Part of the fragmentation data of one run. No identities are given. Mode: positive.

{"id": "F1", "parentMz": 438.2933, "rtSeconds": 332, "peaks": [[266.272,100],[284.284,27],[267.277,20],[438.293,9],[154.991,6],[364.253,6],[420.286,5],[285.287,5],[144.060,3],[381.194,3]]}

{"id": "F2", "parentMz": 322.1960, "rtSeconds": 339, "peaks": [[180.080,100],[189.087,72],[322.196,35],[171.074,29],[121.078,11],[161.053,10],[105.044,8],[119.062,7],[198.092,7],[170.060,6]]}

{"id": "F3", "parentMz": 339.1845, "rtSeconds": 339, "peaks": [[339.184,100],[262.239,4],[180.080,3],[133.079,2],[240.253,2],[189.086,2],[119.062,1],[299.295,1],[282.268,1],[105.044,1]]}

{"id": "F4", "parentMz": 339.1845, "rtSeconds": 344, "peaks": [[339.185,100],[145.082,9],[159.096,8],[180.080,7],[93.042,7],[105.044,7],[135.095,7],[121.075,6],[107.060,6],[133.078,6]]}

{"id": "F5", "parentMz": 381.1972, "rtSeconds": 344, "peaks": [[381.197,100],[321.172,52],[323.188,38],[339.183,37],[145.079,22],[159.097,21],[119.061,19],[131.064,16],[105.044,15],[157.081,15]]}

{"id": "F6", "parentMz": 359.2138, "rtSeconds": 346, "peaks": [[145.080,100],[197.116,97],[119.062,95],[133.079,91],[105.044,87],[159.097,84],[183.098,83],[157.081,80],[169.082,74],[143.064,71]]}

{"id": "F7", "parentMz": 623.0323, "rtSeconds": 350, "peaks": [[623.031,100],[540.004,82],[477.986,29],[558.015,25],[393.964,17],[475.990,17],[455.983,15],[413.972,11],[415.967,10],[541.008,9]]}

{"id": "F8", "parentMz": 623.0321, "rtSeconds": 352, "peaks": [[623.032,100],[540.005,84],[477.986,29],[558.016,26],[393.965,18],[475.991,16],[455.982,16],[415.968,10],[413.971,9],[331.945,9]]}

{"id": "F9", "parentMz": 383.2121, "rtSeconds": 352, "peaks": [[383.213,100],[323.187,24],[381.202,22],[133.080,21],[325.206,21],[159.098,17],[157.081,13],[147.097,13],[321.171,11],[213.150,11]]}

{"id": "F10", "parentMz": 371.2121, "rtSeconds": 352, "peaks": [[369.196,100],[371.208,39],[105.046,9],[107.061,9],[121.078,9],[296.324,8],[147.095,7],[119.062,7],[159.096,7],[329.236,5]]}

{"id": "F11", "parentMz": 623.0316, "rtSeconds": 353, "peaks": [[623.031,100],[540.004,76],[477.986,28],[558.014,25],[475.991,14],[455.983,13],[393.964,13],[413.973,9],[415.967,9],[541.007,7]]}

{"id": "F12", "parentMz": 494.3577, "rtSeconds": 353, "peaks": [[184.055,100],[494.358,77],[104.082,63],[124.977,31],[240.085,28],[181.008,26],[86.069,15],[438.298,11],[313.266,9],[166.043,6]]}

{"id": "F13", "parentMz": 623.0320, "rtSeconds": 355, "peaks": [[623.031,100],[540.005,79],[477.986,27],[558.015,25],[393.965,18],[475.991,18],[455.983,16],[413.972,12],[415.968,10],[541.007,9]]}

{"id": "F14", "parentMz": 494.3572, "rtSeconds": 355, "peaks": [[184.056,100],[104.082,74],[494.359,40],[181.008,20],[124.976,19],[240.087,18],[86.068,14],[166.042,13],[154.990,8],[438.299,6]]}

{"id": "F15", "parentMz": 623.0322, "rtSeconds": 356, "peaks": [[623.032,100],[540.004,78],[477.986,31],[558.016,27],[475.991,18],[393.964,16],[455.983,15],[413.971,11],[415.967,9],[541.007,9]]}

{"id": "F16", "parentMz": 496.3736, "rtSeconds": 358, "peaks": [[104.081,100],[184.055,80],[496.374,65],[124.976,26],[494.358,17],[86.068,14],[105.084,8],[438.299,8],[185.060,7],[181.007,6]]}

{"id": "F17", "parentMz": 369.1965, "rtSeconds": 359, "peaks": [[369.196,100],[326.206,8],[327.214,8],[119.061,8],[159.095,7],[105.044,7],[309.209,6],[121.078,6],[147.093,5],[171.099,5]]}

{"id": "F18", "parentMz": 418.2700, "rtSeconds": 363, "peaks": [[418.270,100],[354.268,42],[218.136,24],[355.272,11],[150.069,6],[219.143,6],[403.247,4],[286.205,4],[136.052,3],[356.275,2]]}

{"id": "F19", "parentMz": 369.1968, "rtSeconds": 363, "peaks": [[369.196,100],[326.337,11],[145.082,11],[107.059,9],[185.112,9],[133.080,8],[213.144,7],[296.321,7],[119.062,6],[131.061,6]]}

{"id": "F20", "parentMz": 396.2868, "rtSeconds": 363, "peaks": [[332.286,100],[108.022,47],[208.153,28],[196.154,22],[123.094,21],[333.289,20],[264.219,17],[276.222,12],[250.204,12],[109.076,9]]}

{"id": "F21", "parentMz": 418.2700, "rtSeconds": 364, "peaks": [[418.270,100],[354.269,49],[218.137,27],[150.069,9],[355.275,7],[219.143,6],[403.248,4],[286.204,3],[136.051,3],[171.013,3]]}

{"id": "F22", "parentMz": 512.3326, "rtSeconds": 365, "peaks": [[98.958,100],[154.990,77],[173.002,62],[106.024,46],[327.318,42],[88.012,41],[425.298,41],[210.036,39],[324.319,31],[185.998,30]]}

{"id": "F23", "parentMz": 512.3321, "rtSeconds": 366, "peaks": [[98.958,100],[154.989,76],[402.255,73],[173.004,37],[106.024,32],[425.296,32],[327.315,29],[88.012,28],[306.305,20],[210.037,16]]}

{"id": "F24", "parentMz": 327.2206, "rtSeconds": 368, "peaks": [[327.221,100],[325.203,14],[143.064,10],[145.080,9],[119.061,9],[133.079,9],[213.147,8],[131.064,8],[159.098,8],[147.095,8]]}

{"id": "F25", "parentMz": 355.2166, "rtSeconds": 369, "peaks": [[355.215,100],[353.201,23],[225.111,19],[119.063,14],[133.080,12],[145.081,10],[183.099,9],[195.100,9],[129.048,9],[161.112,7]]}

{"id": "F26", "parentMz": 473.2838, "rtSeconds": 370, "peaks": [[473.283,100],[455.271,18],[313.204,9],[456.278,5],[393.270,4],[314.205,2],[411.279,2],[471.296,2],[165.034,2],[95.059,2]]}

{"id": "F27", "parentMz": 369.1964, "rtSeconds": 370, "peaks": [[369.197,100],[367.216,9],[309.211,8],[131.065,7],[327.223,7],[119.064,7],[351.182,6],[162.070,5],[147.057,5],[121.079,5]]}

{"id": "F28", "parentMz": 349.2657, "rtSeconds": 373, "peaks": [[179.125,100],[349.266,27],[123.057,19],[180.129,13],[293.201,12],[109.040,6],[135.058,3]]}

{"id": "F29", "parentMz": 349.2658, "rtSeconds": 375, "peaks": [[123.057,100],[293.201,87],[349.265,80],[179.125,57],[294.203,14],[137.074,11],[109.039,11],[133.078,11],[331.255,10],[135.058,10]]}

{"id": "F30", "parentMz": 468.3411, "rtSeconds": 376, "peaks": [[294.305,100],[295.308,24],[312.317,21],[98.958,16],[154.990,11],[466.326,10],[327.316,8],[392.287,8],[425.297,7],[142.006,6]]}

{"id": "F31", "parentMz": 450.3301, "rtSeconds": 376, "peaks": [[432.319,100],[433.323,28],[376.291,27],[182.040,8],[434.331,8],[377.293,6],[126.009,6],[164.027,6],[280.288,5],[108.979,4]]}

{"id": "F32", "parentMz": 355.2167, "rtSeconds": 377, "peaks": [[355.215,100],[295.192,3],[353.202,3],[91.027,3],[133.079,2],[149.076,2],[145.080,2],[175.092,2],[105.043,2],[119.061,2]]}

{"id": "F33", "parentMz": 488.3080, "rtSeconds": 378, "peaks": [[445.265,100],[176.974,38],[446.268,26],[447.276,11],[488.308,9],[427.254,7],[365.296,6],[294.306,6],[461.230,5],[120.942,5]]}

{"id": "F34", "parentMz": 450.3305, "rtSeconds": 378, "peaks": [[432.319,100],[433.323,29],[376.292,25],[182.040,10],[434.330,10],[126.009,9],[358.279,5],[280.287,5],[164.028,5],[134.997,5]]}

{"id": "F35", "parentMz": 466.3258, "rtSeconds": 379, "peaks": [[294.305,100],[295.309,24],[312.317,23],[466.325,7],[313.320,6],[392.286,6],[154.990,6],[448.314,5]]}

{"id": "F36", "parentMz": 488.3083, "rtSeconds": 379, "peaks": [[445.264,100],[176.975,47],[446.267,20],[447.277,17],[427.252,10],[120.943,7],[488.306,6],[365.299,5],[145.974,4],[140.047,3]]}

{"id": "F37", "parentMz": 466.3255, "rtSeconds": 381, "peaks": [[294.305,100],[312.317,28],[295.309,27],[466.325,10],[448.314,6],[154.990,6],[392.286,6],[464.233,5],[313.321,5],[449.317,3]]}

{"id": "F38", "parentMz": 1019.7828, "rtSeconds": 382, "peaks": [[510.390,100],[511.393,28],[104.081,17],[1019.783,11],[532.373,5],[512.397,5]]}

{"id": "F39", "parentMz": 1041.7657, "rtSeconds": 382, "peaks": [[532.372,100],[473.297,35],[533.375,30],[104.081,28],[1041.764,12],[474.298,9],[510.390,6],[534.379,6],[524.406,3]]}

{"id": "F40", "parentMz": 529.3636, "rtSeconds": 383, "peaks": [[473.297,100],[104.082,24],[474.300,14],[529.363,5]]}

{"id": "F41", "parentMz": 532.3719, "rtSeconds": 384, "peaks": [[473.297,100],[474.301,26],[104.081,22],[532.374,14],[146.961,6],[475.301,5],[86.068,4]]}

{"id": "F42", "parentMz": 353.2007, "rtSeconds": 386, "peaks": [[353.200,100],[159.095,8],[148.070,8],[157.080,8],[93.041,7],[341.172,6],[187.133,6],[180.084,6],[105.046,5],[107.059,5]]}

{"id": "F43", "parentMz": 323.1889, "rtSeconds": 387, "peaks": [[323.190,100],[145.080,6],[105.045,5],[133.078,4],[135.096,4],[109.074,4],[149.112,4],[296.313,4],[187.129,4],[175.130,3]]}

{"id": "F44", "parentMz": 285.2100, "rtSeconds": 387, "peaks": [[285.210,100],[145.080,89],[119.062,86],[133.079,81],[161.077,80],[131.063,78],[159.097,77],[105.044,76],[171.098,72],[283.194,69]]}

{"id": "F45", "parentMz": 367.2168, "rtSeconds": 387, "peaks": [[324.192,100],[367.217,65],[323.188,35],[342.203,22],[325.196,16],[215.127,10],[107.062,8],[119.061,7],[307.194,7],[341.198,7]]}

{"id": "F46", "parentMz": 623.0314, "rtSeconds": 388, "peaks": [[323.189,100],[341.200,20],[324.192,19],[623.032,12],[540.004,10],[342.204,4],[477.987,4],[325.200,4],[558.014,3]]}

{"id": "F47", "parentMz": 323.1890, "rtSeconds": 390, "peaks": [[323.189,100],[145.080,12],[119.060,11],[173.115,10],[161.113,9],[155.065,9],[137.038,8],[107.058,7],[159.056,6],[133.077,6]]}

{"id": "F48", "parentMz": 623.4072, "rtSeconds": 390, "peaks": [[540.005,100],[323.189,53],[477.987,39],[558.016,31],[455.984,21],[393.964,20],[475.991,20],[415.967,14],[413.971,13],[324.192,11]]}

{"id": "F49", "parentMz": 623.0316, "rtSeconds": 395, "peaks": [[623.032,100],[540.005,77],[477.985,27],[558.015,25],[475.990,16],[393.964,15],[455.983,14],[413.972,12],[415.966,10],[541.009,9]]}

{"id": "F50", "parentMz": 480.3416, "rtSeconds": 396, "peaks": [[308.321,100],[309.325,25],[326.333,18],[480.341,7],[154.991,6],[98.070,5],[98.958,4],[462.330,4],[406.304,3],[327.336,3]]}

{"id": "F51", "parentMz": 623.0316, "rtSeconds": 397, "peaks": [[623.032,100],[540.004,82],[477.986,26],[558.016,24],[393.965,16],[475.990,16],[455.983,12],[413.971,11],[415.968,9],[541.007,8]]}

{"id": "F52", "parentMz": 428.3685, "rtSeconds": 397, "peaks": [[428.368,100],[85.000,80],[369.293,20],[144.081,13],[267.257,4],[370.296,4],[86.004,3]]}

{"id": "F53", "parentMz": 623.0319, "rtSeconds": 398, "peaks": [[623.031,100],[540.004,73],[477.985,26],[558.015,24],[475.990,15],[393.964,15],[455.983,12],[413.971,10],[415.969,10],[541.005,8]]}

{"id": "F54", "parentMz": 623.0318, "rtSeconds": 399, "peaks": [[623.031,100],[540.004,74],[477.986,27],[558.016,24],[475.990,16],[393.964,14],[455.984,14],[415.969,11],[413.971,10],[331.945,9]]}

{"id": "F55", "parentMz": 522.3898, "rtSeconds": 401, "peaks": [[522.390,100],[184.055,94],[104.081,67],[240.086,31],[124.977,31],[181.008,25],[86.069,14],[166.044,6],[105.084,6],[185.059,6]]}

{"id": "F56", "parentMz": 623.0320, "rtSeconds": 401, "peaks": [[623.032,100],[540.005,71],[477.985,27],[558.016,23],[475.991,16],[393.965,15],[455.984,12],[415.968,10],[413.971,10],[541.007,8]]}

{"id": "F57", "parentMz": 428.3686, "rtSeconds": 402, "peaks": [[85.000,100],[428.368,90],[369.293,19],[144.081,15],[86.004,5],[370.295,4],[267.257,4]]}

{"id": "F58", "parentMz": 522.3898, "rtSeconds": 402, "peaks": [[522.390,100],[184.056,94],[104.081,82],[124.977,36],[240.085,34],[181.009,26],[86.068,14],[166.044,6],[185.059,6],[105.084,6]]}

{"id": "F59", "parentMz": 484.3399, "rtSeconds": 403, "peaks": [[484.340,100],[360.319,42],[409.291,20],[146.988,15],[361.319,11],[410.296,10],[119.061,8],[423.221,8],[481.332,7],[482.348,6]]}

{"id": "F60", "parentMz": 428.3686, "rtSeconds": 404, "peaks": [[428.369,100],[85.000,83],[369.292,21],[144.080,14],[86.004,5],[267.254,4],[370.297,3]]}

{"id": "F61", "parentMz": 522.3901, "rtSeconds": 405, "peaks": [[184.056,100],[522.390,86],[104.081,71],[124.977,34],[240.086,30],[181.009,20],[86.068,12],[519.259,6],[185.060,5],[520.262,4]]}

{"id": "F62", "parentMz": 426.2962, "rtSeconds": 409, "peaks": [[426.296,100],[362.297,20],[85.001,13],[346.299,5],[139.039,4],[369.291,4],[138.030,3],[152.047,3],[411.273,3],[363.297,3]]}

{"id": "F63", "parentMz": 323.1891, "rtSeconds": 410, "peaks": [[323.188,100],[188.078,17],[143.066,16],[131.065,15],[179.072,14],[109.039,12],[119.060,11],[159.096,11],[149.077,9],[91.025,9]]}

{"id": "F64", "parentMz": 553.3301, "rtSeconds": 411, "peaks": [[211.132,100],[553.329,77],[157.081,65],[197.115,60],[171.098,51],[169.082,48],[196.107,44],[237.150,44],[183.099,43],[181.083,42]]}

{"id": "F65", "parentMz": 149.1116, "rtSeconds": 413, "peaks": [[91.028,100],[105.044,47],[117.046,38],[93.043,18],[119.062,18],[77.011,14],[121.077,13],[79.025,11],[116.035,10],[147.098,9]]}

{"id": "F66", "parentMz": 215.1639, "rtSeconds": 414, "peaks": [[145.079,100],[159.097,78],[131.063,72],[173.115,60],[105.046,53],[215.165,46],[143.063,40],[185.114,38],[119.061,35],[158.087,31]]}

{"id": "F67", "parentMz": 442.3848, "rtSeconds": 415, "peaks": [[442.384,100],[85.001,75],[383.309,32],[440.313,17],[144.081,10],[384.314,8],[86.004,5],[299.286,4],[253.276,3],[376.310,3]]}

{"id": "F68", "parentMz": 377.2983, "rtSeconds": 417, "peaks": [[179.125,100],[377.298,26],[180.129,11],[123.057,9],[109.039,4],[359.288,3],[193.141,3]]}

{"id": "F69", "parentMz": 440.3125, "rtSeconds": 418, "peaks": [[440.312,100],[376.311,22],[152.048,11],[360.316,8],[377.315,5],[85.000,5],[166.066,3],[425.291,3],[236.149,2],[361.320,2]]}

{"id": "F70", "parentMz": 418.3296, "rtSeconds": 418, "peaks": [[354.329,100],[336.318,54],[355.331,25],[108.023,16],[337.319,10],[399.281,4]]}

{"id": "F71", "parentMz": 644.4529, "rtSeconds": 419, "peaks": [[644.452,100],[104.081,36],[132.079,13],[502.497,6],[520.505,6],[264.256,5],[500.480,2],[641.416,2],[105.085,2],[280.253,2]]}

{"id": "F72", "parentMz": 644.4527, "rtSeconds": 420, "peaks": [[644.452,100],[104.081,38],[132.080,16],[520.505,13],[502.496,13],[264.256,10],[641.413,5],[280.253,4],[500.480,4],[503.499,4]]}

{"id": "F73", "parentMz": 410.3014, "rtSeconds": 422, "peaks": [[410.300,100],[346.300,13],[311.178,9],[136.050,7],[133.080,6],[293.173,5],[395.278,5],[220.157,4],[109.077,4],[329.188,4]]}

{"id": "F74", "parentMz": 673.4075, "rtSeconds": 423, "peaks": [[355.181,100],[671.394,99],[673.406,99],[371.175,50],[357.196,49],[325.132,43],[339.184,34],[356.187,28],[341.202,28],[670.381,25]]}

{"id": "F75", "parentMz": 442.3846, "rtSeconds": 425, "peaks": [[442.384,100],[85.001,74],[383.307,22],[144.081,15],[439.298,10],[440.308,10],[384.312,7],[281.274,5],[86.003,2]]}

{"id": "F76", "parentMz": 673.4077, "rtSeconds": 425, "peaks": [[673.407,100],[671.393,64],[357.196,63],[355.179,45],[339.186,37],[371.176,27],[354.170,26],[341.200,22],[356.184,17],[359.211,17]]}

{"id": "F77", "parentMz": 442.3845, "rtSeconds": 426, "peaks": [[442.385,100],[85.000,72],[383.308,19],[144.082,9],[384.311,6],[439.295,6],[440.300,5],[85.073,4],[86.005,3],[171.098,3]]}

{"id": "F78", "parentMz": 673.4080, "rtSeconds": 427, "peaks": [[673.408,100],[671.394,67],[357.197,61],[355.179,60],[339.184,35],[371.176,28],[354.174,25],[341.200,25],[373.192,22],[356.186,21]]}

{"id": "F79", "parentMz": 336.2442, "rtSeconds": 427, "peaks": [[224.114,100],[336.245,49],[225.117,10],[195.072,9],[152.087,5]]}

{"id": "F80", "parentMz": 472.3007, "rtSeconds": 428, "peaks": [[472.301,100],[412.276,78],[413.281,20],[375.246,4],[315.218,4],[469.332,3],[331.211,3],[107.059,2]]}

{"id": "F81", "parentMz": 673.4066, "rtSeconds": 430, "peaks": [[673.408,100],[671.394,88],[355.180,85],[371.175,58],[357.195,46],[670.381,28],[356.183,27],[373.191,27],[339.185,26],[341.201,24]]}

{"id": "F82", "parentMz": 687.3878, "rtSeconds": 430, "peaks": [[687.388,100],[355.180,64],[371.176,56],[685.372,27],[373.190,26],[357.196,25],[339.184,23],[353.163,22],[387.170,19],[356.186,18]]}

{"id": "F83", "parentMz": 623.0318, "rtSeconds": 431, "peaks": [[623.032,100],[540.004,78],[477.986,27],[558.015,24],[475.991,16],[393.964,15],[455.984,12],[415.967,10],[413.970,9],[541.006,9]]}

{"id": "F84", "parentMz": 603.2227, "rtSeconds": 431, "peaks": [[603.222,100],[527.205,70],[499.207,58],[498.202,57],[528.208,31],[500.214,22],[544.208,17],[543.199,13],[529.187,13],[526.200,11]]}

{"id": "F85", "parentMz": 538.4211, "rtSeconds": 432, "peaks": [[104.081,100],[538.421,76],[184.055,70],[124.976,16],[86.068,7],[185.057,6],[105.085,5]]}

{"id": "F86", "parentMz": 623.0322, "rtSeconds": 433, "peaks": [[623.031,100],[540.004,76],[477.985,27],[558.015,24],[475.990,16],[393.964,15],[455.984,15],[415.966,10],[413.972,10],[541.006,9]]}

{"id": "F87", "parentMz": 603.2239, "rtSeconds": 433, "peaks": [[603.223,100],[499.209,78],[527.206,75],[498.201,60],[500.213,36],[528.209,33],[501.222,20],[544.207,17],[529.201,16],[543.199,14]]}

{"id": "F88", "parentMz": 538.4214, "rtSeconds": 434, "peaks": [[104.081,100],[538.422,66],[184.056,63],[124.976,15],[86.068,10],[185.059,7],[105.085,5]]}

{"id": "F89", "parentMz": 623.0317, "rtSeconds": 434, "peaks": [[623.031,100],[540.003,81],[477.986,30],[558.016,25],[393.964,17],[475.990,17],[455.983,14],[415.967,11],[413.971,9],[541.007,9]]}

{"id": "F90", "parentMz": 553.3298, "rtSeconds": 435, "peaks": [[211.132,100],[553.329,84],[196.107,49],[157.081,40],[319.196,40],[197.115,39],[133.078,39],[171.098,38],[209.114,35],[169.082,35]]}

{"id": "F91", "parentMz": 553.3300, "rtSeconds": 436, "peaks": [[211.132,100],[553.328,64],[171.098,62],[196.108,58],[157.081,52],[145.080,50],[133.079,50],[195.100,47],[197.116,46],[263.130,44]]}

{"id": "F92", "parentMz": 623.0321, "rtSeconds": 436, "peaks": [[623.032,100],[540.004,79],[477.987,30],[558.016,24],[475.990,18],[393.964,16],[455.983,16],[413.971,12],[415.968,11],[331.946,10]]}

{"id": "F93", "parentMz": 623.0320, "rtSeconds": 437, "peaks": [[623.032,100],[540.004,74],[477.987,27],[558.015,24],[393.965,18],[475.991,15],[455.983,15],[413.972,10],[415.966,10],[541.005,7]]}

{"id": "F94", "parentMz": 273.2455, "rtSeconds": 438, "peaks": [[107.060,100],[119.062,84],[121.078,78],[133.080,74],[93.042,68],[161.113,61],[81.041,60],[147.096,59],[159.097,58],[135.094,54]]}

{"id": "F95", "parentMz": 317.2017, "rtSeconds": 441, "peaks": [[105.045,100],[145.080,80],[133.078,68],[161.076,60],[119.061,47],[121.077,47],[143.065,45],[173.114,43],[157.080,42],[159.096,38]]}

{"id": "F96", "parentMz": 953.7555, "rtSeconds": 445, "peaks": [[345.328,100],[346.332,24],[93.028,21],[327.317,5],[423.343,5],[75.014,4]]}

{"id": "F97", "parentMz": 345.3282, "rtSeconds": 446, "peaks": [[85.072,100],[93.027,89],[71.056,88],[75.014,49],[173.113,41],[145.079,36],[121.078,35],[285.206,32],[211.131,26],[177.145,25]]}

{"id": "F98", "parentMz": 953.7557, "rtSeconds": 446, "peaks": [[345.328,100],[93.027,25],[346.333,23],[499.355,15],[553.256,14],[327.319,8],[424.316,6],[423.339,6],[554.260,6],[337.169,5]]}

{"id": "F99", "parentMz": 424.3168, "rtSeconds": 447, "peaks": [[424.316,100],[360.316,14],[136.051,6],[150.068,5],[220.153,3],[361.317,3],[178.102,2],[206.135,2],[248.184,2],[409.292,2]]}

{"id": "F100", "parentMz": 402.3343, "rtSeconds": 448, "peaks": [[338.333,100],[339.337,21],[108.023,11]]}

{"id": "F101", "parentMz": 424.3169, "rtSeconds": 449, "peaks": [[424.317,100],[360.316,14],[136.051,9],[150.068,5],[361.319,4],[220.152,3],[409.293,3],[178.102,3],[206.134,2],[422.300,2]]}

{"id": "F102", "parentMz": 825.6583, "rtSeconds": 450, "peaks": [[424.317,100],[425.321,26],[184.056,18],[422.298,7],[426.319,7],[566.548,6],[739.409,5],[499.357,4]]}

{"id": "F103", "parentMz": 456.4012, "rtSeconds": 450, "peaks": [[456.401,100],[85.000,78],[397.324,14],[144.081,13],[86.004,5],[398.329,3],[295.290,3]]}

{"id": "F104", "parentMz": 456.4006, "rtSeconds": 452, "peaks": [[456.401,100],[85.000,74],[397.325,19],[144.080,13],[398.327,5],[86.004,5],[295.289,3],[95.060,2]]}

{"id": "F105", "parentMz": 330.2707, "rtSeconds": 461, "peaks": [[107.060,100],[147.096,83],[330.271,74],[163.129,67],[133.078,66],[121.078,66],[271.232,62],[159.098,56],[95.059,55],[105.044,55]]}

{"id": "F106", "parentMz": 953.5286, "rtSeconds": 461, "peaks": [[953.528,100],[651.298,11],[705.347,4],[652.304,4],[639.404,2],[791.478,2],[489.243,1],[706.356,1],[184.054,1],[951.579,1]]}

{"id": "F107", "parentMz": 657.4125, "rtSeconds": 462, "peaks": [[657.413,100],[655.398,77],[355.181,40],[339.185,29],[357.195,26],[341.199,22],[340.191,14],[654.566,13],[356.186,12],[325.169,12]]}

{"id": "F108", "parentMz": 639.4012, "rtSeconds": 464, "peaks": [[639.404,100],[324.196,86],[323.189,50],[297.196,30],[339.184,30],[338.179,27],[325.203,23],[85.000,20],[262.241,18],[637.391,18]]}

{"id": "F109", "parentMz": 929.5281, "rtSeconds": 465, "peaks": [[929.527,100],[653.316,6],[679.330,3],[654.317,2],[767.472,2],[680.339,1],[337.167,1],[768.474,1]]}

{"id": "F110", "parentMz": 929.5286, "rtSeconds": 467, "peaks": [[929.529,100],[653.315,8],[679.330,5],[654.321,3],[337.170,2],[680.335,1],[768.484,1],[767.474,1],[566.555,1],[347.089,1]]}

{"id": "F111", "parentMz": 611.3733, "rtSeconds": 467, "peaks": [[297.174,100],[608.484,71],[609.489,43],[609.418,31],[298.179,27],[201.074,24],[185.117,22],[147.095,22],[175.057,19],[171.098,19]]}

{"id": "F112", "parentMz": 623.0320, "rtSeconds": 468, "peaks": [[623.032,100],[540.004,83],[477.985,32],[558.015,28],[393.965,20],[475.991,20],[455.984,16],[413.971,12],[415.967,11],[331.946,10]]}

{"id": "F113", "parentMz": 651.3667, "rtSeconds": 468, "peaks": [[337.168,100],[355.180,26],[338.172,20],[523.526,15],[165.072,12],[649.407,7],[339.182,7],[356.184,5],[360.206,5],[317.201,4]]}

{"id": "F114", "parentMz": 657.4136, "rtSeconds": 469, "peaks": [[655.398,100],[355.181,68],[657.413,64],[340.192,36],[341.200,33],[339.184,31],[357.197,21],[325.171,12],[311.152,11],[356.185,11]]}

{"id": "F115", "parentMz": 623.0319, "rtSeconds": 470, "peaks": [[623.032,100],[540.004,81],[477.986,32],[558.016,26],[393.965,19],[475.990,16],[455.984,14],[413.972,11],[415.967,10],[541.005,10]]}

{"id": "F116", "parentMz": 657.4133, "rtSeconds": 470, "peaks": [[657.412,100],[340.192,82],[655.397,70],[341.199,66],[355.181,62],[339.184,61],[311.152,47],[357.196,30],[654.569,19],[325.167,17]]}

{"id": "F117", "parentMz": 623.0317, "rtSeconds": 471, "peaks": [[623.032,100],[540.004,83],[477.986,32],[558.016,27],[475.990,19],[393.964,19],[455.983,16],[415.967,13],[413.972,13],[541.009,10]]}

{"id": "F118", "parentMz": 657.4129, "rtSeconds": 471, "peaks": [[657.412,100],[341.200,75],[311.151,75],[339.185,61],[655.401,57],[340.192,55],[355.181,43],[357.194,37],[325.168,34],[654.567,31]]}

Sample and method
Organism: Sarcophyton glaucum
Acquired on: maXis
Preparation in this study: Dried coral extracted with dichloromethane-methanol (1:1); reverse-phase C18 LC, ESI positive mode on a Bruker maXis QTOF.
Extract: dichloromethane-methanol (1:1)
Material: soft coral, dried
Setting: marine, 5-30 m depth
Method: C18 reverse phase, ESI positive, maXis
Title: Indonesian Marine Soft Coral in Sabang Island 2020
Keywords: Diterpenoid, Cembrane, Sabang Island
Accession: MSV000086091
